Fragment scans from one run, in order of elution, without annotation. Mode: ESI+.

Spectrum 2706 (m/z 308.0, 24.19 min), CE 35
174.9:14 201.9:30 207.9:8 209.0:18 244.0:100 245.1:26 265.9:48 266.9:7 280.0:97 281.0:16

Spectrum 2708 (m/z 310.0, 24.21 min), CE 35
201.8:11 203.9:18 244.0:33 245.0:21 246.0:62 247.0:18 267.9:57 281.0:11 281.9:100 283.0:9

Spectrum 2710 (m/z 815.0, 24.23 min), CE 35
242.0:16 343.9:22 345.9:21 437.9:90 438.8:15 439.9:100 440.8:12 441.8:32 531.8:13 534.0:14

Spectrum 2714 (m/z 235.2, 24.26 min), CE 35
85.9:100 86.9:5

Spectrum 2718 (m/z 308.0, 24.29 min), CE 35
175.0:9 201.9:29 208.0:11 209.0:9 244.0:93 245.0:23 265.9:75 266.8:10 279.9:100 280.9:14

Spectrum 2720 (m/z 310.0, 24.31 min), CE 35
201.8:13 203.9:26 244.0:31 245.0:24 246.0:65 247.0:20 267.9:64 280.9:15 281.9:100 282.9:16

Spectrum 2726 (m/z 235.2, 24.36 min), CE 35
85.9:100 87.0:6

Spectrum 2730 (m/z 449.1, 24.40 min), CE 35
287.0:100 288.0:13

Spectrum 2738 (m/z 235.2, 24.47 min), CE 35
86.0:100 87.0:5

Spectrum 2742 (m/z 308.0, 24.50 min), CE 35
174.9:13 201.8:32 208.0:10 208.9:13 243.9:87 244.9:19 265.8:62 266.8:6 279.9:100 281.0:14

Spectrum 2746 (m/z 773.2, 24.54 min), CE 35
287.0:47 449.0:100 598.9:6 599.2:4 610.9:42 611.6:2 612.0:2

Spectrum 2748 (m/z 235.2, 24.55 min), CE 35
85.9:100 86.9:5

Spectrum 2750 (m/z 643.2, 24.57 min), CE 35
319.0:25 320.0:2 481.0:100 481.9:6

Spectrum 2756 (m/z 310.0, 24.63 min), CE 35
201.9:16 203.9:28 209.0:10 244.0:35 245.0:25 245.9:68 246.9:19 267.8:65 280.9:15 281.8:100

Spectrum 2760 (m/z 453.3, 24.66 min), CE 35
145.9:9 188.0:50 205.0:100 206.0:4 249.0:4 292.0:2

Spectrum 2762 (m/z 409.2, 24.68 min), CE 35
188.0:28 204.9:100

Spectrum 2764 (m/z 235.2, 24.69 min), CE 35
85.9:100 86.9:5

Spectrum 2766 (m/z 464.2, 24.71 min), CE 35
146.0:7 188.0:40 205.0:100 302.9:17 331.9:5 334.0:5 402.1:9 445.1:3 446.0:27 447.0:7

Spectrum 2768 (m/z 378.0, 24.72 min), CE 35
308.0:3 308.9:14 309.9:100 310.9:12

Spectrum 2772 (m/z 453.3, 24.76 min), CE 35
146.0:12 188.0:49 205.0:100 206.0:2 249.0:4

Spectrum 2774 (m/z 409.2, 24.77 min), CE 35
188.0:29 205.0:100

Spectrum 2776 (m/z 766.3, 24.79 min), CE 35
244.0:100 261.6:10 331.0:72 405.7:38 423.8:48 468.8:32 469.0:32 560.8:10 561.1:10 561.7:28

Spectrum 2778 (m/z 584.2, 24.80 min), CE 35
284.0:9 371.1:6 389.0:5 428.1:5 446.0:100 447.1:19 448.2:4 509.1:4 527.1:21 528.1:6

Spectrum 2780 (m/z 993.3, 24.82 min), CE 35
302.9:4 303.1:4 464.9:13 627.0:58 628.0:4 788.8:100 789.7:7

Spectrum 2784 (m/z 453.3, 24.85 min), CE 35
145.9:10 188.0:46 189.0:3 205.0:100 206.0:7 249.0:6 292.0:3

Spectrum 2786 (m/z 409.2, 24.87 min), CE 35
188.0:23 205.0:100 205.9:2

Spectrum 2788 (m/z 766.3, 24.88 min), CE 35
244.0:100 261.7:15 331.1:85 405.8:36 423.8:45 424.8:6 466.0:8 469.0:37 543.7:7 561.7:29

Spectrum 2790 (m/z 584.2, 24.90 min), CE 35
284.0:7 371.0:4 371.2:4 428.1:4 446.1:100 447.1:15 509.2:4 527.0:19 528.1:5 566.2:4

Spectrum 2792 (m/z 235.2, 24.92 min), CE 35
86.0:100 87.0:6

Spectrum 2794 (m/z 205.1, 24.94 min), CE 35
188.0:100 189.0:14

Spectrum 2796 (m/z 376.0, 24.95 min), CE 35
307.8:100 308.9:11

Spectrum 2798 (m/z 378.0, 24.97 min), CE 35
307.9:4 308.9:13 309.9:100 310.9:12

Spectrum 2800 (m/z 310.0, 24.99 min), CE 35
201.9:13 203.9:22 243.9:32 245.0:20 245.9:66 246.9:16 267.8:49 281.0:15 281.9:100 282.9:12

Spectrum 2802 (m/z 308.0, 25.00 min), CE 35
201.9:34 208.0:9 209.0:11 244.0:75 244.9:24 245.1:23 265.9:52 267.0:11 280.0:100 280.9:15

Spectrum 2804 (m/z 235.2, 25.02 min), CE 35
86.0:100 87.0:7 216.0:3

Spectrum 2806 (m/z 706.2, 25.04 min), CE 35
590.9:100 591.9:27

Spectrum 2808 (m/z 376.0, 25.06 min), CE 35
307.9:100 308.9:12

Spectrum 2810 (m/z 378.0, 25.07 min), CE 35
307.8:4 308.9:16 309.9:100 310.8:15

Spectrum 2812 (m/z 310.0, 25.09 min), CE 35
201.9:13 203.8:36 244.0:36 244.9:29 246.0:80 246.9:29 266.8:13 267.8:70 281.9:100 282.9:18

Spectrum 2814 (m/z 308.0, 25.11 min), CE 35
174.9:9 201.9:38 208.9:9 209.1:10 244.0:100 245.0:27 265.9:68 266.9:8 279.9:99 280.9:12

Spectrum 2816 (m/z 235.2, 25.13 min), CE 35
85.9:100 86.9:6

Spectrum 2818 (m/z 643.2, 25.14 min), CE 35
319.0:43 320.0:5 480.9:100 481.9:11

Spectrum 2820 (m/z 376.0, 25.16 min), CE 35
307.8:100 308.9:12

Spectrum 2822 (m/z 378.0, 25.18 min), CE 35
308.0:4 308.9:13 309.9:100 310.9:12

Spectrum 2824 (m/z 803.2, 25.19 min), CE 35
302.0:17 317.0:59 479.0:100 640.2:4 640.8:50 679.7:10 736.3:22 787.7:4 787.8:6 792.8:4

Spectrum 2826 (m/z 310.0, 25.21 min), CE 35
201.9:18 203.9:30 244.0:41 245.0:27 246.0:85 247.0:21 267.8:86 280.9:15 281.9:100 283.0:17

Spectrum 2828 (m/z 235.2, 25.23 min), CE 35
86.0:100 87.0:6

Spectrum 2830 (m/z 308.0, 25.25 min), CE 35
174.9:11 201.9:40 202.9:10 209.0:11 244.0:93 245.0:24 265.9:66 266.9:8 279.9:100 280.9:8

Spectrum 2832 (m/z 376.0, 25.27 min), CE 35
307.9:100 308.8:12

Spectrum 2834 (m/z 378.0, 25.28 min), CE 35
307.8:5 308.9:14 309.9:100 310.9:12

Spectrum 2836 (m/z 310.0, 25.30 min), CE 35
201.8:12 203.0:27 203.9:21 244.0:24 245.0:18 246.0:57 247.0:17 267.8:51 281.0:14 281.9:100

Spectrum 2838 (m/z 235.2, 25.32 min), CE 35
85.9:100 87.0:5

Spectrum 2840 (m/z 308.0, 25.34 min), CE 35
174.9:12 201.9:30 203.0:27 208.0:10 209.0:15 244.0:82 245.0:27 265.9:65 279.9:100 280.9:11

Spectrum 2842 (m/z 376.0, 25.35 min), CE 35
307.9:100 308.9:11

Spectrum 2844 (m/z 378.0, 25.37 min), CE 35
307.9:4 308.9:13 309.8:100 310.9:11

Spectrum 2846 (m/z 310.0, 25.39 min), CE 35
201.9:15 203.0:17 203.9:29 244.0:36 245.0:25 246.0:86 247.0:20 267.9:67 280.9:15 281.9:100

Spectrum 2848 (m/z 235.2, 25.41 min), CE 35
86.0:100 87.0:6 206.9:2

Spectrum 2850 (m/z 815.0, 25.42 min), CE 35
242.0:14 343.9:16 345.9:17 437.9:99 438.9:14 439.9:100 441.0:11 441.9:26 532.0:12 533.9:14

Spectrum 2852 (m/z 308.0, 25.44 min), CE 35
174.8:11 201.9:28 203.0:8 207.9:10 209.0:8 244.0:100 245.0:27 265.9:64 279.9:89 280.9:9

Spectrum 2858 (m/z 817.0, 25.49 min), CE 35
242.0:8 343.8:10 345.9:16 437.8:34 438.9:12 439.9:100 440.8:15 441.8:42 442.0:40 533.8:16

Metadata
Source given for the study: Lotus japonicus
Acquired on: LTQ-FT (Thermo Fisher Scientific)
Sample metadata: organism: Lotus japonicus; ecotype: B-129; tissue: stem
Project: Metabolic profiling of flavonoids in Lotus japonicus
